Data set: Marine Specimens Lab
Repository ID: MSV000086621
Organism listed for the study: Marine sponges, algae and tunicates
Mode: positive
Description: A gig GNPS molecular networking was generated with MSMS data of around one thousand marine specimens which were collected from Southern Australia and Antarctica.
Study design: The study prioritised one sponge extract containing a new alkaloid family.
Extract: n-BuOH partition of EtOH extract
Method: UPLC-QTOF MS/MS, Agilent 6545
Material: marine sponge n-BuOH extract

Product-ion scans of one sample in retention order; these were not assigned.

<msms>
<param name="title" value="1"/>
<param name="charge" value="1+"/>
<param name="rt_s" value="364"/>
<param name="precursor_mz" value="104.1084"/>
<productMz>100.9400 88.9426 87.9290 77.0424 74.9234 60.0824 59.0746 58.0668</productMz>
<relInt>0.056 0.025 0.103 0.157 0.241 0.114 0.240 1.000</relInt>
</msms>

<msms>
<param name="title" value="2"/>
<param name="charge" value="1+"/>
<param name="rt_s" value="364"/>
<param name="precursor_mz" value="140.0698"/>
<productMz>98.9756 97.9209 72.9365 59.9320 58.0651 57.9354 56.9443 56.0533 55.9344</productMz>
<relInt>0.370 0.242 1.000 0.265 0.510 0.696 0.462 0.044 0.153</relInt>
</msms>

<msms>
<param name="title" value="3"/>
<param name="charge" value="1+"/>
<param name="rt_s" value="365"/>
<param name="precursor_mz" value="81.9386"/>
<productMz>69.9397 56.9635 56.9429 55.9343 53.9409</productMz>
<relInt>0.035 0.120 0.116 1.000 0.041</relInt>
</msms>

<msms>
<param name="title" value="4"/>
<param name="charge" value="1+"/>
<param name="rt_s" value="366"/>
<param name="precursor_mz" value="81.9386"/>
<productMz>56.9427 55.9345 53.9385</productMz>
<relInt>0.310 1.000 0.132</relInt>
</msms>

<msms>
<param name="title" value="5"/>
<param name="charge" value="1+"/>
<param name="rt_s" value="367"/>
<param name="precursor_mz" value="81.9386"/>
<productMz>68.0488 56.9429 55.9352 54.9462 53.9396</productMz>
<relInt>0.040 0.492 1.000 0.045 0.141</relInt>
</msms>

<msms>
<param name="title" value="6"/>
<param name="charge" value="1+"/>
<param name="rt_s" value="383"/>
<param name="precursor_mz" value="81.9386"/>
<productMz>56.9629 56.9424 56.0480 55.9345</productMz>
<relInt>0.065 0.129 0.119 1.000</relInt>
</msms>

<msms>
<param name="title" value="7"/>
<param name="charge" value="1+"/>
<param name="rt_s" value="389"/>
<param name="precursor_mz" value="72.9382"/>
<productMz>58.0666 57.9327 56.1826 55.9345</productMz>
<relInt>0.518 0.483 0.043 1.000</relInt>
</msms>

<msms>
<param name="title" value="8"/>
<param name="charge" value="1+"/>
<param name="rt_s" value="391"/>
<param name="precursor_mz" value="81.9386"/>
<productMz>56.9648 56.9402 55.9344 53.9391</productMz>
<relInt>0.099 0.089 1.000 0.154</relInt>
</msms>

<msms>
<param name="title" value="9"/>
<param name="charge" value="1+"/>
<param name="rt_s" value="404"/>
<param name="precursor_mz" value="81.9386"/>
<productMz>67.9337 56.9405 56.0493 55.9338 54.0418 53.9381 50.9702</productMz>
<relInt>0.101 0.069 0.102 1.000 0.090 0.162 0.112</relInt>
</msms>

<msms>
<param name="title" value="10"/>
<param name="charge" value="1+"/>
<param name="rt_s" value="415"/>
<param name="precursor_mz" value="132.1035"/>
<productMz>63.9954 59.0703 58.0643 57.0559 55.9332</productMz>
<relInt>0.031 0.137 1.000 0.033 0.110</relInt>
</msms>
